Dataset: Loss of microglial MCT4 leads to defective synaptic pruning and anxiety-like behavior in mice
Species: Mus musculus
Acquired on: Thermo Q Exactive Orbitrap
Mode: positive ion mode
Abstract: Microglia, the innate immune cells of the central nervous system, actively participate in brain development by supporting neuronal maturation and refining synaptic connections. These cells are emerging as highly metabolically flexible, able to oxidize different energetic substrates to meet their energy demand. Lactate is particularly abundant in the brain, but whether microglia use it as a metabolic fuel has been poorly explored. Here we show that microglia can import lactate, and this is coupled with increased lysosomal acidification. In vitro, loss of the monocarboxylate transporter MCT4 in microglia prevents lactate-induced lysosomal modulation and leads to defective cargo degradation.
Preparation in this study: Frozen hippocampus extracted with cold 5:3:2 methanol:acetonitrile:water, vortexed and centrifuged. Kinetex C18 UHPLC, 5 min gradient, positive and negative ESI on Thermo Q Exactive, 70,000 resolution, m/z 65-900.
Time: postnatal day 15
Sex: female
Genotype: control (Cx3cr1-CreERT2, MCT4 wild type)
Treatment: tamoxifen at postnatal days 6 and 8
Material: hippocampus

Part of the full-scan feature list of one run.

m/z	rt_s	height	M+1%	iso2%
89.953	180	2.8e3	-	-
174.938	180	2.6e3	-	-
85.505	180	2.3e3	-	-
92.732	180	2.2e3	-	-
132.056	180	2.1e3	-	-
823.536	180	1.6e3	-	-
256.264	181	2.2e3	-	-
358.835	181	1.9e3	-	-
284.295	182	3.1e4	20	-
366.373	182	5.7e4	28	6
91.006	182	3.8e3	-	-
397.325	182	2.2e3	-	-
148.061	182	1.9e3	-	-
146.981	183	3.6e5	-	-
793.558	183	4.8e4	-	-
384.348	183	1.8e4	23	-
296.295	183	1.1e4	-	-
338.342	183	9.1e3	33	-
90.065	183	7.8e3	-	-
87.399	183	4.9e3	-	-
760.514	183	4.4e3	-	-
90.177	183	3.9e3	-	-
88.060	183	3.8e3	-	-
172.153	183	3.3e3	-	-
89.953	183	2.4e3	-	-
411.740	183	2.0e3	-	-
81.729	183	1.7e3	-	-
111.522	183	1.7e3	-	-
171.100	183	4.4e4	-	-
684.204	183	4.6e3	58	-
328.321	183	3.8e3	-	-
272.259	183	3.5e3	-	-
234.170	183	2.1e3	-	-
228.008	183	2.0e3	-	-
228.233	183	1.9e3	-	-
125.084	183	1.8e3	-	-
101.071	184	4.6e5	-	-
74.097	184	2.1e4	-	-
73.029	184	1.7e4	-	-
102.066	184	7.9e3	-	-
187.127	184	6.1e3	-	-
132.048	184	3.5e3	-	-
100.076	184	3.2e3	-	-
84.067	184	2.3e3	-	-
679.510	184	2.0e3	-	-
628.196	185	4.0e3	-	-
650.440	185	1.7e3	-	-
103.955	186	3.5e4	-	-
258.900	186	8.7e3	-	-
114.091	186	6.5e3	-	-
89.507	186	4.1e3	-	-
354.319	186	3.2e3	-	-
133.530	186	2.6e3	-	-
252.175	186	2.2e3	-	-
113.017	186	1.9e3	-	-
101.071	186	5.4e5	4	-
153.139	186	1.5e5	-	-
792.555	186	9.7e4	-	-
116.107	186	4.8e4	8	-
798.541	186	3.3e4	36	-
820.526	186	1.8e4	52	-
522.356	186	1.7e4	32	-
84.057	186	1.5e4	-	-
213.147	186	1.3e4	-	-
125.090	186	1.3e4	-	-
848.557	186	1.1e4	38	-
776.233	186	9.8e3	70	-
80.050	186	9.6e3	-	-
770.511	186	8.1e3	-	-
844.526	186	7.2e3	-	-
199.181	186	7.0e3	-	-
846.542	186	6.4e3	-	-
70.048	186	5.9e3	-	-
93.057	186	4.7e3	-	-
90.177	186	4.7e3	-	-
84.284	186	4.6e3	-	-
85.393	186	4.6e3	-	-
172.976	186	4.4e3	-	-
102.068	186	4.2e3	-	-
184.112	186	3.8e3	-	-
89.729	186	3.7e3	-	-
666.604	186	3.5e3	-	-
226.159	186	3.5e3	-	-
170.089	186	3.3e3	-	-
102.034	186	3.1e3	-	-
89.953	186	3.0e3	-	-
643.588	186	2.7e3	-	-
719.578	186	2.4e3	-	-
478.836	186	2.4e3	-	-
454.293	186	2.4e3	-	-
88.171	186	2.4e3	-	-
773.528	186	2.4e3	-	-
105.003	186	2.3e3	-	-
85.505	186	2.3e3	-	-
87.174	186	2.2e3	-	-
92.731	186	1.7e3	-	-
139.050	186	1.6e3	-	-
81.045	187	9.7e4	5	-
140.082	187	5.7e4	-	-
100.063	187	3.0e4	-	-
